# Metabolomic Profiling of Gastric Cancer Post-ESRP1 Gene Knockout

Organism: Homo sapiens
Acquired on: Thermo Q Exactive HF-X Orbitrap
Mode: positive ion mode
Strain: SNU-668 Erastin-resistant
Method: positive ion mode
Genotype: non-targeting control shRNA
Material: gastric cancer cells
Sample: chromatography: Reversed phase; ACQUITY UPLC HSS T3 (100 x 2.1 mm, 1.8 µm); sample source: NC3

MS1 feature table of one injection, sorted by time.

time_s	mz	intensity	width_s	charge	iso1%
52	404.1764	7.9e5	4	-	-
53	273.0836	7.3e6	5	1	13
53	268.1397	5.8e6	13	1	14
53	205.0202	1.9e6	7	-	-
53	196.9833	1.8e6	8	-	-
53	84.0952	1.0e6	13	-	-
53	88.1124	9.9e5	13	-	-
53	246.1444	8.5e5	8	-	-
53	138.0427	8.6e6	8	1	7
53	106.0501	3.7e6	15	-	-
53	181.0093	2.9e6	8	-	-
53	119.0352	2.4e6	6	-	-
53	110.0351	2.3e6	7	-	-
53	282.1189	1.3e6	4	-	-
53	160.0247	9.7e5	5	-	-
53	130.0498	7.4e6	4	1	10
53	311.0393	5.8e6	12	-	-
53	318.1188	3.1e6	8	-	-
53	256.9909	1.0e6	17	-	-
54	83.0608	1.9e6	9	-	-
54	119.0856	2.9e6	8	1	15
55	85.0845	7.5e6	12	-	-
55	119.0492	4.2e6	4	-	-
55	83.0379	1.3e6	6	-	-
55	82.5375	6.7e6	21	-	-
55	91.0546	4.9e6	10	-	-
56	94.0454	2.3e6	22	-	-
56	82.0656	1.1e7	9	-	-
56	114.0735	8.2e6	16	-	-
56	123.0404	1.1e6	14	-	-
57	73.5323	1.6e6	17	-	-
57	83.5363	1.2e6	13	-	-
57	280.0912	2.0e6	16	-	-
57	241.1541	1.0e6	17	-	-
58	100.0246	2.3e6	28	-	-
58	96.9221	1.4e6	7	-	-
58	132.0962	2.7e6	10	-	-
59	242.0184	9.9e5	12	-	-
60	88.0761	5.4e6	7	-	-
60	175.0223	9.0e5	6	-	-
60	270.1442	8.8e5	9	-	-
61	104.1072	1.3e7	10	-	-
61	119.0492	7.6e6	7	-	-
61	91.0546	7.5e6	3	-	-
61	245.0762	2.1e6	5	-	-
61	132.1109	1.7e6	11	-	-
61	213.1229	1.5e6	12	-	-
61	132.0900	1.4e6	4	-	-
62	267.0581	8.3e6	8	1	9
62	230.1858	3.2e6	8	1	11
62	198.0846	1.8e6	11	-	-
62	313.0508	1.6e6	10	-	-
62	283.0318	1.4e6	4	-	-
62	387.0164	8.9e5	4	-	-
62	82.0655	1.0e7	6	-	-
62	258.1095	7.8e6	13	1	11
62	132.1293	5.0e6	5	1	10
62	214.0584	2.3e6	9	-	-
62	86.1113	1.9e6	4	-	-
62	86.0936	1.6e6	10	-	-
62	296.0651	1.3e6	11	-	-
62	207.9852	1.0e6	44	-	-
63	344.0579	7.4e6	7	1	12
63	121.0648	5.8e6	9	-	-
63	90.0553	5.7e6	24	-	-
63	132.0730	5.1e6	6	-	-
63	322.0760	4.7e6	6	1	15
63	360.0318	3.0e6	7	-	-
63	147.0438	9.5e6	7	1	10
63	137.0595	2.9e6	13	-	-
63	366.0396	1.4e6	5	-	-
63	453.1699	1.3e6	5	-	-
63	382.0138	1.2e6	3	-	-
64	91.0546	1.2e7	4	1	7
64	119.0492	1.1e7	3	1	11
64	204.0628	1.0e7	7	1	11
64	220.0366	4.9e6	7	1	11
64	115.0754	1.2e6	6	-	-
64	503.1493	1.1e6	3	-	-
64	95.0494	7.0e6	9	1	11
64	226.0446	1.9e6	11	-	-
64	118.0651	1.0e6	8	-	-
64	327.0788	9.7e5	9	-	-
64	252.0475	7.9e5	7	-	-
65	87.1001	1.3e7	13	-	-
65	107.0493	1.4e6	11	-	-
65	250.0554	1.1e6	4	-	-
65	122.0270	9.4e5	9	-	-
65	84.0959	8.6e5	3	-	-
66	133.0991	3.2e6	14	-	-
67	154.0472	3.4e6	14	-	-
68	85.0849	5.4e6	4	1	8
69	128.0192	8.4e6	4	-	-
70	200.0764	1.1e6	10	-	-
70	132.1291	5.3e6	5	-	-
70	132.1076	5.2e6	15	-	-
70	82.5375	4.4e6	3	-	-
70	233.1126	1.8e6	9	-	-
70	86.0998	1.5e6	5	-	-
71	154.0836	6.9e6	11	1	7
